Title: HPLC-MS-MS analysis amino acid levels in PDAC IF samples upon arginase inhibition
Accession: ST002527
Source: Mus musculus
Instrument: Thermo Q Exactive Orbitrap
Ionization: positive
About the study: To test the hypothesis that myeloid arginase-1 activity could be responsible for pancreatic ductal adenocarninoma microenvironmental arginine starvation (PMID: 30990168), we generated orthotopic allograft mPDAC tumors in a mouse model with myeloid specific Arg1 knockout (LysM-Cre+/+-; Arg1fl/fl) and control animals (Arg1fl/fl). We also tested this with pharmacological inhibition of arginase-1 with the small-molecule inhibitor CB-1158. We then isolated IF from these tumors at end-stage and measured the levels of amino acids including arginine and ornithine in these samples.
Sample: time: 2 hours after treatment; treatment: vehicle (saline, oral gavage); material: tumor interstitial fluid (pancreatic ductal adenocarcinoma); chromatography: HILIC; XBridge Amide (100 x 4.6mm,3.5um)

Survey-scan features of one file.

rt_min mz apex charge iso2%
10.96 389.120 4.3e4 - -
10.96 285.995 3.7e4 - -
10.96 165.113 3.1e4 - -
10.99 127.123 2.0e5 - -
10.99 184.082 1.4e5 - -
10.99 337.146 4.9e4 - -
10.99 207.124 3.2e4 - -
11.01 123.055 6.7e5 - -
11.01 399.144 1.5e5 1 -
11.01 199.001 7.9e4 - -
11.01 242.642 6.9e4 - -
11.11 186.077 1.7e5 - -
11.11 323.067 7.2e4 - -
11.11 218.984 5.1e4 - -
11.11 184.057 3.0e4 - -
11.14 123.055 7.2e5 - -
11.14 164.074 2.5e5 - -
11.14 184.065 1.9e5 - -
11.14 224.027 1.2e5 - -
11.14 114.893 9.2e4 - -
11.14 184.084 6.9e4 - -
11.14 184.045 6.1e4 - -
11.14 247.209 3.9e4 - -
11.14 181.020 3.1e4 - -
11.16 125.000 4.8e4 - -
11.19 262.050 7.7e4 - -
11.19 242.126 6.2e4 - -
11.19 341.987 4.9e4 - -
11.19 291.180 3.0e4 - -
11.22 123.055 7.2e5 - -
11.22 140.002 5.2e5 - -
11.22 286.248 1.7e5 - -
11.22 367.138 1.4e5 - -
11.22 282.041 1.0e5 - -
11.22 223.032 9.1e4 - -
11.22 279.987 7.5e4 - -
11.22 172.119 5.9e4 - -
11.22 364.044 4.6e4 - -
11.22 294.929 4.2e4 - -
11.22 245.115 3.7e4 - -
11.22 342.062 3.7e4 - -
11.22 324.158 3.6e4 - -
11.22 395.195 3.4e4 - -
11.24 237.979 2.1e5 - -
11.24 168.123 3.9e4 - -
11.27 184.080 1.4e5 - -
11.27 200.996 4.0e4 - -
11.29 184.102 3.2e4 - -
11.32 185.070 6.6e4 - -
11.32 259.985 4.2e4 - -
11.34 473.264 1.1e5 - -
11.34 434.312 4.7e4 - -
11.37 184.066 1.6e5 - -
11.37 279.005 4.4e4 - -
11.37 287.252 3.3e4 - -
11.39 117.113 2.3e5 - -
11.39 181.170 3.0e4 - -
11.42 434.891 8.4e4 - -
11.42 279.686 6.0e4 - -
11.45 146.980 1.0e5 - -
11.45 196.952 9.8e4 - -
11.45 417.864 3.9e4 - -
11.45 105.066 3.6e4 - -
11.45 221.149 3.0e4 - -
11.47 149.128 1.7e5 - -
11.47 176.875 5.2e4 - -
11.47 225.132 4.2e4 - -
11.47 182.025 3.0e4 - -
11.50 139.123 4.8e4 - -
11.55 123.055 7.0e5 - -
11.55 153.090 2.8e5 - -
11.55 155.087 8.7e4 - -
11.55 96.928 3.2e4 - -
11.57 351.157 4.6e4 - -
11.57 302.243 4.4e4 - -
11.57 344.227 3.2e4 - -
11.57 159.157 3.1e4 - -
11.62 166.051 4.6e4 - -
11.73 164.074 1.1e5 - -
11.73 204.147 6.6e4 - -
11.73 255.058 5.8e4 - -
11.73 258.004 5.1e4 - -
11.73 149.071 4.5e4 - -
11.73 320.004 4.3e4 - -
11.73 244.190 3.7e4 - -
11.73 232.190 3.0e4 - -
11.75 133.105 2.1e5 - -
11.75 129.055 3.9e4 - -
11.75 388.253 3.6e4 - -
11.75 83.063 3.3e4 - -
11.75 158.996 3.3e4 - -
11.80 175.144 4.4e4 - -
11.80 60.058 3.4e4 - -
11.82 140.048 2.4e5 - -
11.82 260.108 1.0e5 - -
11.82 301.190 8.5e4 - -
11.82 298.022 8.1e4 - -
11.82 399.167 6.6e4 - -
11.82 210.267 5.3e4 - -
11.82 180.062 5.2e4 - -
11.82 298.096 5.0e4 - -
11.82 260.066 4.4e4 - -
11.82 156.113 4.3e4 - -
11.82 433.330 3.7e4 - -
11.82 192.231 3.7e4 - -
11.85 178.064 7.5e5 - -
11.85 162.090 5.8e5 - -
11.85 456.255 1.7e5 - -
11.85 140.091 1.2e5 - -
11.85 140.086 9.8e4 - -
11.85 260.057 7.2e4 - -
11.85 116.090 7.0e4 - -
11.85 133.133 6.9e4 - -
11.85 276.031 6.2e4 - -
11.85 273.978 6.1e4 - -
11.85 316.162 5.4e4 - -
11.85 139.340 5.2e4 - -
11.85 171.053 4.9e4 - -
11.85 387.179 4.4e4 - -
11.85 204.220 3.8e4 - -
11.85 212.160 3.7e4 - -
11.85 317.058 3.6e4 - -
11.85 256.012 3.2e4 - -
11.85 136.076 3.0e4 - -
11.87 200.045 5.9e5 - -
11.87 279.102 5.6e5 - -
11.87 323.173 5.2e5 - -
11.87 121.087 4.5e5 - -
11.87 122.080 4.3e5 - -
11.87 140.168 2.7e5 - -
11.87 140.088 2.6e5 - -
11.87 133.105 2.1e5 - -
11.87 199.142 1.5e5 - -
11.87 272.197 1.5e5 - -
11.87 345.154 1.2e5 - -
11.87 140.083 1.1e5 - -
11.87 133.092 9.3e4 - -
11.87 317.155 9.2e4 - -
11.87 177.060 7.2e4 - -
11.87 278.205 7.1e4 - -
11.87 282.048 6.6e4 - -
11.87 353.131 6.5e4 - -
11.87 428.285 6.4e4 - -
11.87 140.137 5.0e4 - -
11.87 377.101 4.9e4 - -
11.87 272.091 4.5e4 - -
11.87 359.148 4.5e4 - -
11.87 139.123 4.4e4 - -
11.87 140.143 4.3e4 - -
11.87 246.230 4.0e4 - -
11.87 140.077 4.0e4 - -
11.87 229.095 3.7e4 - -
11.87 348.274 3.5e4 - -
11.87 139.877 3.0e4 - -
11.87 129.074 3.0e4 - -
11.87 365.156 2.9e4 - -
11.87 383.111 2.9e4 - -
11.90 140.126 2.5e5 - -
11.90 122.077 1.2e5 - -
11.90 361.128 1.0e5 - -
11.90 222.098 9.8e4 - -
11.90 141.112 9.1e4 - -
11.90 122.068 7.4e4 - -
11.90 139.338 6.9e4 - -
11.90 140.883 6.6e4 - -
11.90 122.121 5.0e4 - -
11.90 193.035 4.7e4 - -
11.90 93.099 4.6e4 - -
11.90 169.097 4.0e4 - -
11.90 341.064 3.8e4 - -
11.90 98.060 3.5e4 - -
11.90 137.107 3.4e4 - -
11.90 377.120 2.9e4 - -
11.90 174.123 2.9e4 - -
11.92 121.094 7.2e5 - -
11.92 238.076 1.8e5 - -
11.92 216.019 1.7e5 - -
11.92 190.138 7.2e4 - -
11.92 155.079 4.4e4 - -
11.92 258.110 3.5e4 - -
11.92 152.082 3.1e4 - -
11.95 205.154 2.8e5 - -
11.95 198.161 2.0e5 - -
11.95 339.146 1.2e5 - -
11.95 134.094 9.1e4 - -
11.95 138.101 8.6e4 - -
11.95 104.087 7.7e4 - -
11.95 375.122 7.7e4 - -
11.95 478.236 5.6e4 - -
11.95 202.044 5.0e4 - -
11.95 184.097 4.8e4 - -
11.95 397.104 4.2e4 - -
11.95 375.097 3.4e4 - -
11.95 415.132 3.4e4 - -
11.95 322.169 2.9e4 - -
11.97 281.127 1.2e5 - -
11.97 419.314 1.2e5 - -
11.97 404.206 1.1e5 1 -
11.97 163.111 1.0e5 - -
11.97 219.081 6.7e4 - -
